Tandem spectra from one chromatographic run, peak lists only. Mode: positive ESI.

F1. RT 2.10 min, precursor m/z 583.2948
data <- data.frame(mass = c(99.045, 105.069, 133.085, 192.107, 357.085, 377.033, 396.359, 421.070, 432.219, 446.842, 454.325, 480.290, 482.756, 494.012, 519.224, 525.130, 525.285, 526.294, 565.199, 581.283, 581.336, 583.292),
  intensity = c(17, 17, 29, 17, 20, 17, 17, 19, 25, 27, 16, 22, 17, 15, 16, 17, 179, 35, 15, 19, 18, 999))

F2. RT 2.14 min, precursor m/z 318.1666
data <- data.frame(mass = c(91.062, 126.034, 133.086, 166.089, 169.055, 181.038, 185.071, 201.137, 209.933, 216.948, 228.002, 231.110, 256.079, 257.104, 262.125, 283.264, 294.895, 308.025, 314.925, 316.157, 316.659, 318.163),
  intensity = c(80, 88, 88, 78, 61, 58, 83, 73, 90, 78, 63, 71, 61, 83, 68, 58, 51, 76, 68, 97, 61, 999))

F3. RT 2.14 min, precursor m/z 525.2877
data <- data.frame(mass = c(142.947, 156.081, 199.169, 215.026, 231.079, 294.837, 367.049, 367.857, 372.835, 407.253, 417.799, 432.055, 432.813, 440.778, 443.531, 448.388, 479.358, 493.587, 501.776, 510.742, 523.271, 525.290),
  intensity = c(16, 28, 15, 23, 38, 22, 37, 15, 22, 26, 27, 20, 15, 36, 25, 18, 39, 28, 28, 18, 172, 999))

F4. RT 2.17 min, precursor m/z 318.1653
data <- data.frame(mass = c(80.045, 80.054, 89.059, 127.095, 133.090, 164.100, 187.092, 212.919, 218.067, 220.963, 225.103, 263.904, 266.903, 271.892, 272.907, 273.128, 286.358, 288.920, 300.148, 315.970, 316.149, 318.165),
  intensity = c(38, 42, 117, 40, 24, 41, 38, 32, 37, 27, 30, 29, 30, 30, 31, 32, 61, 44, 34, 31, 79, 999))

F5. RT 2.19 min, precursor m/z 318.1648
data <- data.frame(mass = c(80.054, 89.061, 124.082, 133.083, 143.992, 148.111, 175.072, 177.115, 230.737, 233.956, 262.909, 286.207, 288.080, 293.900, 297.897, 298.112, 298.837, 301.149, 315.016, 316.113, 316.158, 318.165),
  intensity = c(48, 91, 22, 36, 14, 23, 21, 18, 28, 25, 18, 14, 14, 24, 12, 11, 16, 15, 15, 13, 11, 999))

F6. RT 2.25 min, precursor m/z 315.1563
data <- data.frame(mass = c(89.061, 119.005, 133.090, 145.016, 149.063, 163.028, 173.082, 174.075, 177.111, 181.040, 189.043, 205.036, 207.054, 225.062, 233.073, 251.081, 258.295, 271.131, 277.094, 284.906, 295.101, 315.156),
  intensity = c(65, 33, 58, 38, 28, 118, 33, 36, 30, 28, 88, 35, 146, 37, 137, 143, 31, 44, 107, 36, 28, 999))

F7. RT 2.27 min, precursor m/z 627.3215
data <- data.frame(mass = c(135.081, 136.087, 163.040, 270.990, 353.039, 374.229, 374.766, 384.208, 425.904, 473.163, 495.224, 508.266, 509.800, 515.787, 551.103, 569.312, 570.183, 570.314, 571.337, 579.436, 612.996, 627.322),
  intensity = c(9, 8, 10, 9, 14, 11, 10, 13, 12, 9, 9, 9, 12, 11, 10, 151, 10, 80, 10, 17, 14, 999))

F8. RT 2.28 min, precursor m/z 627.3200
data <- data.frame(mass = c(119.086, 252.941, 307.206, 321.151, 335.806, 365.846, 380.109, 401.879, 417.257, 457.294, 479.254, 488.785, 511.978, 528.974, 552.583, 565.232, 569.320, 570.318, 572.745, 586.112, 625.291, 627.320),
  intensity = c(22, 24, 17, 20, 20, 16, 17, 17, 16, 16, 16, 19, 18, 17, 19, 16, 104, 72, 18, 21, 35, 999))

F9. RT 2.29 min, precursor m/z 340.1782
data <- data.frame(mass = c(80.056, 89.057, 102.068, 107.073, 133.088, 166.090, 173.096, 178.121, 205.057, 216.165, 244.219, 254.992, 256.059, 257.880, 259.075, 293.137, 304.315, 314.372, 325.103, 338.173, 338.662, 340.180),
  intensity = c(15, 29, 26, 8, 61, 14, 10, 8, 9, 13, 11, 10, 15, 8, 9, 12, 10, 8, 14, 16, 11, 999))

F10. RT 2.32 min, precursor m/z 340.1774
data <- data.frame(mass = c(80.053, 89.059, 133.085, 177.111, 338.171, 338.672, 340.177),
  intensity = c(7, 24, 17, 7, 20, 8, 999))

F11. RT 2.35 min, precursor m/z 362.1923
data <- data.frame(mass = c(80.055, 89.058, 91.075, 115.007, 133.085, 149.031, 161.074, 162.077, 166.079, 167.002, 173.081, 177.113, 181.044, 189.043, 207.052, 222.142, 277.105, 288.958, 306.873, 360.182, 360.692, 362.192),
  intensity = c(12, 35, 11, 12, 19, 12, 12, 11, 11, 11, 20, 32, 12, 14, 13, 11, 13, 11, 15, 13, 23, 999))

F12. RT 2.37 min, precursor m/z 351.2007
data <- data.frame(mass = c(87.042, 89.061, 90.064, 122.062, 123.114, 133.085, 137.098, 143.095, 144.078, 153.852, 166.091, 177.110, 178.114, 188.103, 202.112, 219.080, 221.138, 231.980, 239.146, 283.173, 326.652, 334.114),
  intensity = c(47, 999, 35, 101, 34, 630, 30, 63, 443, 29, 250, 237, 37, 95, 48, 41, 144, 40, 52, 206, 32, 29))

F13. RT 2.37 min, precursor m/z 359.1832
data <- data.frame(mass = c(89.058, 107.072, 133.084, 144.075, 151.042, 151.068, 155.099, 163.027, 166.090, 175.098, 177.110, 181.038, 196.088, 207.053, 217.105, 233.070, 251.080, 277.091, 283.188, 311.116, 337.165, 359.183),
  intensity = c(339, 38, 78, 41, 31, 46, 40, 90, 57, 38, 66, 102, 50, 155, 51, 86, 158, 55, 35, 35, 38, 999))

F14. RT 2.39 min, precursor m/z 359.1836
data <- data.frame(mass = c(89.060, 119.000, 133.084, 134.093, 144.077, 152.056, 163.026, 166.091, 173.082, 173.105, 175.097, 177.112, 181.042, 207.052, 233.069, 251.078, 252.092, 254.091, 271.125, 278.104, 311.116, 359.183),
  intensity = c(282, 31, 145, 36, 221, 41, 87, 50, 34, 31, 35, 115, 32, 46, 106, 144, 33, 36, 31, 41, 52, 999))

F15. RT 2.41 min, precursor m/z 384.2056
data <- data.frame(mass = c(87.046, 89.060, 107.069, 124.079, 133.084, 144.075, 155.096, 159.099, 166.088, 177.111, 207.058, 211.935, 233.071, 239.150, 251.071, 252.089, 255.094, 349.187, 366.156, 381.701, 382.211, 384.205),
  intensity = c(8, 52, 12, 8, 11, 6, 9, 6, 19, 7, 5, 6, 7, 6, 6, 8, 6, 7, 6, 27, 17, 999))

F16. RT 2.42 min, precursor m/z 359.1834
data <- data.frame(mass = c(80.054, 89.061, 102.066, 124.081, 126.090, 133.086, 166.090, 173.085, 177.111, 177.167, 183.079, 199.133, 212.096, 218.110, 251.078, 254.111, 311.114, 317.201, 321.127, 331.177, 357.113, 359.188),
  intensity = c(176, 999, 106, 206, 117, 462, 335, 115, 197, 188, 136, 101, 113, 124, 192, 209, 181, 113, 110, 117, 216, 713))

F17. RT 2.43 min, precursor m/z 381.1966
data <- data.frame(mass = c(89.059, 131.067, 133.085, 144.077, 145.015, 146.092, 163.028, 163.096, 166.091, 175.093, 177.114, 181.038, 188.104, 195.090, 207.053, 225.065, 251.080, 263.972, 272.165, 277.090, 352.097, 381.196),
  intensity = c(228, 38, 265, 183, 52, 33, 42, 38, 167, 48, 66, 58, 53, 32, 88, 51, 87, 33, 41, 66, 33, 999))

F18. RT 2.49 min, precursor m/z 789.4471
data <- data.frame(mass = c(89.058, 146.100, 177.118, 183.119, 189.041, 292.835, 427.440, 446.129, 467.292, 475.012, 536.133, 562.277, 617.771, 621.250, 649.341, 707.323, 733.641, 738.144, 782.152, 786.419, 787.425, 789.445),
  intensity = c(37, 14, 13, 11, 13, 15, 11, 12, 13, 15, 11, 12, 12, 11, 13, 12, 13, 15, 13, 14, 17, 999))

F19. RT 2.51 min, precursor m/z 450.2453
data <- data.frame(mass = c(80.054, 87.046, 89.059, 107.068, 124.084, 133.085, 144.078, 151.044, 166.090, 177.113, 178.113, 188.104, 196.086, 199.099, 210.115, 251.084, 305.141, 393.201, 447.237, 447.731, 448.227, 450.244),
  intensity = c(11, 6, 50, 9, 11, 55, 14, 6, 40, 15, 6, 13, 6, 6, 5, 14, 6, 7, 35, 32, 19, 999))

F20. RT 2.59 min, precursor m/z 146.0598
data <- data.frame(mass = c(90.046, 91.052, 118.066, 119.067, 121.965, 128.949, 146.058),
  intensity = c(155, 220, 433, 137, 133, 115, 999))

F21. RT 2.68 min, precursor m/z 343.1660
data <- data.frame(mass = c(81.051, 81.067, 105.068, 142.938, 146.991, 147.081, 164.045, 183.097, 196.093, 217.134, 235.067, 236.107, 241.080, 251.084, 253.282, 260.125, 263.069, 264.092, 281.134, 307.192, 341.156, 343.166),
  intensity = c(26, 25, 28, 28, 27, 25, 38, 57, 26, 28, 39, 25, 35, 36, 34, 40, 32, 26, 112, 27, 135, 999))

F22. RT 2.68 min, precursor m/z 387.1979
data <- data.frame(mass = c(98.098, 117.075, 121.064, 133.074, 177.112, 190.046, 192.100, 219.109, 251.138, 261.159, 269.119, 271.133, 293.021, 295.091, 296.188, 341.136, 344.059, 370.092, 376.073, 385.183, 385.224, 387.200),
  intensity = c(31, 38, 54, 41, 30, 27, 42, 35, 29, 34, 53, 39, 27, 27, 31, 37, 29, 31, 36, 57, 87, 999))

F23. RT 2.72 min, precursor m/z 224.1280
data <- data.frame(mass = c(95.086, 110.106, 119.051, 121.028, 133.008, 150.086, 152.108, 195.083, 206.085, 224.125),
  intensity = c(100, 127, 68, 83, 146, 61, 56, 95, 97, 999))

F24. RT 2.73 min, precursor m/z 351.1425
data <- data.frame(mass = c(97.067, 107.087, 137.094, 149.099, 156.091, 159.079, 183.074, 207.077, 212.104, 233.121, 242.073, 249.094, 252.122, 257.125, 267.074, 281.188, 291.117, 303.131, 304.153, 315.275, 349.171, 351.141),
  intensity = c(135, 115, 107, 171, 104, 95, 121, 98, 177, 98, 115, 163, 166, 536, 112, 160, 208, 154, 123, 98, 278, 999))

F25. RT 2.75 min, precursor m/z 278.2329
data <- data.frame(mass = c(88.077, 113.099, 120.087, 129.100, 132.101, 139.111, 147.122, 161.138, 168.920, 172.174, 177.895, 186.186, 193.092, 199.126, 216.130, 221.119, 230.161, 230.215, 231.217, 244.746, 245.150, 278.233),
  intensity = c(92, 31, 38, 36, 29, 33, 30, 40, 28, 31, 34, 116, 30, 27, 26, 44, 30, 114, 52, 39, 31, 999))

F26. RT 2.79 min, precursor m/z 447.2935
data <- data.frame(mass = c(120.082, 127.051, 127.109, 133.102, 134.075, 140.111, 146.102, 151.073, 155.061, 165.016, 182.104, 184.066, 195.049, 209.091, 212.103, 237.160, 245.153, 259.004, 297.104, 376.104, 445.276, 447.292),
  intensity = c(13, 12, 12, 12, 13, 16, 14, 13, 15, 14, 12, 12, 15, 12, 20, 12, 22, 13, 15, 13, 121, 999))

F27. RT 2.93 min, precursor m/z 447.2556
data <- data.frame(mass = c(100.075, 123.117, 128.070, 133.072, 143.084, 145.100, 147.121, 156.097, 158.114, 161.133, 180.103, 215.180, 239.174, 255.212, 273.218, 403.150, 428.245, 428.316, 430.331, 431.334, 445.235, 447.256),
  intensity = c(26, 16, 82, 26, 22, 15, 17, 24, 20, 46, 21, 22, 15, 26, 38, 24, 19, 48, 630, 139, 49, 999))

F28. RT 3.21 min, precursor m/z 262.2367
data <- data.frame(mass = c(88.076, 104.072, 116.983, 118.083, 118.836, 119.090, 133.104, 177.004, 182.191, 198.108, 198.180, 199.184, 202.106, 203.144, 214.215, 215.221, 221.173, 244.059, 244.163, 244.234, 246.157, 262.238),
  intensity = c(82, 23, 19, 18, 15, 17, 12, 11, 12, 17, 39, 17, 18, 16, 340, 45, 22, 15, 17, 21, 10, 999))

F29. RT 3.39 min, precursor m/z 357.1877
data <- data.frame(mass = c(115.054, 139.987, 143.050, 146.060, 159.114, 167.991, 171.140, 175.144, 187.059, 213.038, 215.129, 221.147, 225.094, 225.802, 231.079, 253.091, 298.862, 299.094, 313.215, 355.190, 355.246, 357.187),
  intensity = c(12, 15, 12, 10, 10, 14, 13, 13, 12, 10, 14, 12, 11, 17, 13, 16, 10, 15, 12, 14, 106, 999))

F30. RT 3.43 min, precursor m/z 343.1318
data <- data.frame(mass = c(83.084, 85.104, 93.071, 107.046, 109.100, 116.026, 121.100, 123.115, 124.113, 134.096, 193.016, 240.099, 240.233, 241.233, 243.139, 272.151, 285.107, 300.176, 327.157, 341.134, 341.258, 343.132),
  intensity = c(37, 38, 54, 37, 36, 43, 32, 38, 61, 37, 50, 54, 920, 126, 39, 39, 43, 61, 42, 37, 47, 999))

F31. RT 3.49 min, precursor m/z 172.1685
data <- data.frame(mass = c(85.944, 88.075, 95.085, 117.110, 150.011, 154.155, 172.167),
  intensity = c(67, 49, 36, 81, 83, 63, 999))

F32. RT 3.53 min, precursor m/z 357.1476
data <- data.frame(mass = c(80.062, 83.087, 91.052, 117.072, 131.083, 139.048, 181.098, 191.143, 193.119, 207.096, 223.148, 269.024, 277.045, 278.136, 296.184, 304.710, 331.190, 332.165, 332.195, 333.207, 337.244, 357.147),
  intensity = c(25, 18, 54, 31, 24, 14, 28, 28, 20, 21, 27, 30, 37, 21, 30, 33, 50, 18, 102, 28, 28, 999))

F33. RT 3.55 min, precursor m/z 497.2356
data <- data.frame(mass = c(79.054, 83.050, 91.052, 93.068, 107.079, 133.102, 134.105, 147.117, 149.132, 175.147, 235.168, 315.184, 317.180, 317.212, 375.210, 377.195, 435.237, 436.234, 437.212, 494.245, 495.255, 497.237),
  intensity = c(34, 20, 26, 68, 29, 80, 20, 24, 29, 30, 39, 21, 40, 22, 41, 24, 187, 24, 160, 36, 757, 999))

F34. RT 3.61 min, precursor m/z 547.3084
data <- data.frame(mass = c(89.059, 128.076, 130.051, 133.100, 152.117, 175.110, 186.090, 197.128, 229.069, 265.173, 280.239, 309.198, 351.207, 383.094, 396.131, 420.293, 501.301, 503.314, 526.328, 539.499, 545.364, 547.309),
  intensity = c(17, 12, 13, 33, 15, 21, 13, 12, 12, 12, 16, 13, 15, 14, 15, 16, 28, 25, 18, 16, 363, 999))

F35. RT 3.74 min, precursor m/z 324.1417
data <- data.frame(mass = c(79.056, 86.098, 107.086, 110.030, 123.118, 124.121, 127.149, 133.084, 135.118, 137.047, 138.064, 145.101, 155.030, 156.040, 263.156, 263.200, 272.098, 277.140, 278.151, 304.168, 322.180, 324.141),
  intensity = c(223, 92, 104, 95, 281, 165, 95, 116, 202, 110, 92, 137, 455, 98, 171, 98, 153, 699, 272, 113, 98, 999))

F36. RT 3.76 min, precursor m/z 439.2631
data <- data.frame(mass = c(81.069, 89.059, 95.082, 102.069, 107.070, 133.086, 146.096, 155.096, 155.140, 174.076, 177.111, 196.087, 199.169, 200.174, 201.180, 377.197, 402.770, 436.249, 436.765, 437.199, 437.238, 439.259),
  intensity = c(10, 98, 9, 16, 12, 41, 8, 16, 13, 7, 18, 13, 274, 44, 8, 9, 9, 8, 12, 23, 25, 999))

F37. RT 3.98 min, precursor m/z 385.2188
data <- data.frame(mass = c(91.056, 93.073, 107.050, 119.084, 121.063, 121.098, 159.009, 171.118, 176.110, 223.205, 231.078, 266.119, 311.223, 341.215, 342.207, 343.216, 360.230, 361.231, 379.215, 383.155, 383.247, 385.218),
  intensity = c(16, 15, 17, 15, 19, 21, 16, 16, 20, 16, 13, 16, 14, 16, 14, 17, 71, 19, 20, 19, 18, 999))

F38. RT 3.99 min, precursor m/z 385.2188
data <- data.frame(mass = c(79.053, 95.084, 97.108, 139.022, 159.010, 179.139, 197.081, 203.178, 206.093, 243.129, 263.157, 282.824, 284.219, 324.214, 327.117, 359.221, 361.002, 361.228, 381.197, 383.246, 383.294, 385.219),
  intensity = c(49, 54, 66, 49, 40, 42, 46, 49, 57, 49, 43, 59, 76, 57, 50, 43, 49, 66, 54, 40, 46, 999))

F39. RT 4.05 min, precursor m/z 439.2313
data <- data.frame(mass = c(79.056, 89.060, 107.083, 121.106, 177.108, 177.164, 268.259, 277.008, 299.256, 317.205, 319.187, 357.223, 377.177, 377.230, 378.240, 379.209, 381.217, 415.178, 433.190, 437.194, 437.249, 439.233),
  intensity = c(61, 39, 60, 63, 44, 76, 51, 61, 46, 79, 52, 40, 43, 304, 63, 233, 36, 52, 72, 114, 999, 813))

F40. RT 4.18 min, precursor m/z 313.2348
data <- data.frame(mass = c(86.098, 91.880, 112.075, 115.055, 126.853, 129.066, 131.046, 134.100, 135.046, 137.133, 141.071, 142.070, 161.067, 169.019, 169.065, 170.071, 197.060, 199.073, 221.104, 227.070, 228.072, 313.235),
  intensity = c(29, 18, 229, 19, 16, 17, 48, 16, 35, 15, 101, 26, 16, 20, 147, 14, 52, 62, 19, 285, 26, 999))

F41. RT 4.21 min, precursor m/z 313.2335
data <- data.frame(mass = c(79.051, 84.083, 107.081, 112.075, 113.081, 131.047, 141.068, 142.072, 149.023, 164.109, 169.067, 170.070, 175.109, 197.064, 199.076, 215.154, 227.071, 228.185, 242.246, 258.930, 298.165, 313.234),
  intensity = c(56, 56, 62, 282, 66, 109, 123, 50, 56, 52, 130, 59, 62, 101, 56, 70, 359, 53, 80, 58, 50, 999))

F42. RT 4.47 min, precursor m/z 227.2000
data <- data.frame(mass = c(81.070, 94.074, 109.099, 112.961, 170.156, 203.965, 220.904, 227.199),
  intensity = c(26, 28, 26, 17, 66, 21, 26, 999))

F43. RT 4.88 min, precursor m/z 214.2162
data <- data.frame(mass = c(111.113, 214.215),
  intensity = c(75, 999))

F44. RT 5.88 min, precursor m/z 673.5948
data <- data.frame(mass = c(97.120, 99.004, 99.102, 119.110, 121.123, 133.114, 143.136, 145.139, 228.180, 283.318, 299.352, 309.346, 311.355, 313.356, 330.228, 483.216, 557.490, 613.551, 670.583, 670.654, 671.577, 673.593),
  intensity = c(11, 9, 10, 15, 11, 10, 18, 10, 9, 13, 10, 15, 13, 13, 9, 9, 25, 10, 9, 16, 59, 999))

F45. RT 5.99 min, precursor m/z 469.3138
data <- data.frame(mass = c(81.070, 95.085, 161.064, 233.070, 311.292, 467.433, 469.313),
  intensity = c(5, 15, 6, 6, 11, 6, 999))

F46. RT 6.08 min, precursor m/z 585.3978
data <- data.frame(mass = c(95.087, 109.102, 123.079, 124.008, 145.098, 149.129, 163.145, 273.250, 275.178, 283.263, 334.238, 343.297, 348.262, 352.251, 366.265, 385.269, 411.320, 413.252, 582.373, 583.375, 583.417, 585.398),
  intensity = c(21, 12, 13, 19, 18, 12, 18, 11, 11, 11, 20, 11, 15, 15, 11, 11, 12, 12, 12, 44, 14, 999))

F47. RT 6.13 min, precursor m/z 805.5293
data <- data.frame(mass = c(81.071, 143.107, 227.199, 311.293, 312.295, 393.208, 407.194, 489.266, 495.243, 496.246, 633.397, 634.390, 747.523, 748.535, 749.529, 801.570, 803.514, 803.605, 805.529),
  intensity = c(8, 6, 10, 20, 12, 5, 7, 7, 31, 11, 6, 6, 48, 20, 11, 11, 216, 6, 999))

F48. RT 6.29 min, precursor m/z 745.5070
data <- data.frame(mass = c(89.059, 133.088, 171.137, 172.141, 227.200, 228.202, 311.294, 312.297, 313.302, 443.376, 464.283, 545.325, 601.389, 602.391, 681.512, 682.518, 741.561, 742.557, 743.565, 745.507),
  intensity = c(8, 5, 16, 10, 14, 15, 94, 41, 7, 6, 10, 5, 5, 8, 6, 9, 7, 17, 8, 999))

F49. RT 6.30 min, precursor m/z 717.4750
data <- data.frame(mass = c(109.102, 135.115, 159.114, 171.142, 177.112, 203.177, 214.151, 275.109, 311.291, 312.297, 319.139, 363.162, 431.264, 433.217, 489.263, 490.275, 545.328, 546.332, 641.455, 659.483, 715.463, 717.476),
  intensity = c(10, 10, 7, 7, 7, 7, 11, 9, 8, 8, 15, 14, 10, 8, 29, 14, 18, 9, 9, 10, 135, 999))

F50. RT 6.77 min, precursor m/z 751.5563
data <- data.frame(mass = c(171.137, 172.140, 199.169, 200.172, 227.200, 228.204, 255.231, 256.235),
  intensity = c(323, 30, 999, 125, 999, 141, 341, 56))

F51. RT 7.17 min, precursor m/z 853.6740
data <- data.frame(mass = c(135.117, 227.201, 228.202, 283.264, 284.268, 311.296, 312.298, 313.303, 339.273, 448.319, 597.424, 807.997, 840.617, 849.604, 849.716, 850.608, 850.717, 851.589, 853.676),
  intensity = c(6, 28, 8, 26, 26, 32, 17, 6, 8, 15, 6, 10, 7, 49, 12, 10, 8, 5, 999))

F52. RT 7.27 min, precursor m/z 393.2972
data <- data.frame(mass = c(121.026, 149.023, 150.027, 167.034, 393.298),
  intensity = c(39, 999, 94, 160, 658))

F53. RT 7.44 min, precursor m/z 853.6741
data <- data.frame(mass = c(117.093, 185.151, 227.202, 253.215, 283.264, 284.267, 309.277, 311.294, 312.296, 569.397, 597.435, 807.999, 808.998, 849.721, 850.725, 853.675),
  intensity = c(6, 6, 6, 7, 29, 20, 5, 29, 22, 6, 9, 7, 5, 16, 11, 999))

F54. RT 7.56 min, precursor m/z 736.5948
data <- data.frame(mass = c(81.072, 115.111, 117.093, 119.087, 143.104, 175.137, 199.169, 201.162, 227.201, 228.207, 229.196, 233.175, 255.227, 301.220, 311.295, 357.277, 358.282, 367.351, 732.492, 733.489, 733.997, 736.593),
  intensity = c(13, 11, 44, 12, 24, 15, 57, 15, 410, 33, 13, 14, 33, 13, 31, 56, 15, 17, 13, 26, 18, 999))

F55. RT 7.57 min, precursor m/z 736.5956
data <- data.frame(mass = c(101.100, 115.116, 117.091, 143.107, 163.110, 171.142, 174.141, 177.126, 199.172, 218.196, 227.199, 228.203, 283.261, 311.292, 357.279, 357.384, 358.281, 359.298, 613.454, 733.489, 734.519, 736.596),
  intensity = c(22, 45, 74, 74, 19, 23, 23, 20, 28, 26, 187, 85, 18, 113, 126, 18, 27, 18, 20, 75, 25, 999))

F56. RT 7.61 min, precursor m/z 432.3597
data <- data.frame(mass = c(81.069, 95.084, 98.984, 107.087, 121.063, 123.080, 135.078, 151.075, 152.082, 161.057, 163.074, 164.082, 189.091, 190.096, 191.105, 192.110, 203.104, 217.124, 414.352, 429.375, 430.376, 432.358),
  intensity = c(76, 56, 381, 74, 63, 47, 152, 217, 145, 60, 57, 185, 63, 53, 999, 51, 60, 67, 50, 170, 389, 404))

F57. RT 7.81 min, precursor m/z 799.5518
data <- data.frame(mass = c(117.090, 175.132, 227.199, 228.205, 233.172, 234.183, 255.231, 283.268, 309.269, 357.280, 364.357, 385.311, 501.298, 545.329, 546.339, 573.360, 574.365, 599.377, 795.589, 796.597, 797.576, 799.554),
  intensity = c(32, 33, 30, 11, 8, 13, 8, 8, 10, 8, 15, 21, 13, 91, 14, 66, 14, 10, 39, 23, 27, 999))

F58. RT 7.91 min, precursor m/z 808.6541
data <- data.frame(mass = c(117.091, 131.070, 157.105, 171.139, 172.139, 175.130, 199.170, 214.153, 227.199, 228.205, 233.172, 255.232, 256.234, 283.263, 309.274, 312.298, 334.160, 352.170, 387.307, 804.535, 805.556, 808.652),
  intensity = c(8, 10, 11, 15, 13, 9, 9, 8, 169, 23, 8, 176, 24, 11, 10, 11, 23, 23, 11, 10, 14, 999))

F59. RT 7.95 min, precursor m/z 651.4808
data <- data.frame(mass = c(106.052, 117.089, 135.119, 145.058, 163.146, 186.122, 190.122, 233.226, 251.236, 280.266, 283.261, 286.137, 308.258, 311.295, 326.275, 330.259, 395.291, 413.302, 637.517, 648.463, 648.498, 651.480),
  intensity = c(17, 16, 11, 17, 12, 12, 12, 26, 12, 23, 10, 10, 104, 13, 19, 17, 34, 34, 21, 13, 13, 999))

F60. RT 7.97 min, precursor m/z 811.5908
data <- data.frame(mass = c(199.169, 200.170, 227.200, 255.229, 283.262, 309.278, 310.284, 529.334, 639.444, 807.579, 807.640, 808.558, 808.653, 809.655, 811.591),
  intensity = c(47, 11, 7, 6, 6, 25, 16, 11, 6, 5, 14, 5, 43, 28, 999))

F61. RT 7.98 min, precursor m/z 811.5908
data <- data.frame(mass = c(171.138, 199.170, 200.172, 309.277, 310.281, 529.338, 639.434, 807.635, 808.648, 809.648, 811.591),
  intensity = c(6, 25, 12, 26, 11, 10, 6, 7, 43, 36, 999))

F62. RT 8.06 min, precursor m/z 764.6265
data <- data.frame(mass = c(117.092, 169.154, 184.072, 185.029, 191.174, 199.169, 204.180, 227.200, 228.203, 249.184, 255.232, 256.236, 277.223, 283.263, 309.274, 311.298, 387.306, 508.327, 761.608, 762.602, 762.642, 764.625),
  intensity = c(12, 7, 12, 7, 8, 16, 7, 207, 31, 7, 198, 17, 6, 21, 18, 13, 9, 9, 9, 8, 7, 999))

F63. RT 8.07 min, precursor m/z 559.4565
data <- data.frame(mass = c(124.086, 171.136, 172.143, 199.170, 200.171, 227.200, 228.203, 255.231, 256.236, 270.277, 283.261, 284.268, 538.516, 539.523, 556.529),
  intensity = c(47, 141, 27, 138, 29, 999, 122, 185, 35, 34, 101, 20, 85, 36, 43))

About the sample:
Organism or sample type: Homo sapiens
Acquired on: maXis
Preparation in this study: Fecal samples extracted with ethanol; C18 reversed-phase UPLC on a Bruker maXis Impact, positive-mode LC-MS/MS.
Study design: Fecal samples from American Gut Project participants, a subset chosen for high or low plant consumption.
Method: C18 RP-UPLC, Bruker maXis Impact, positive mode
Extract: ethanol
Material: feces
Project: AGP high/low plant consumption subset
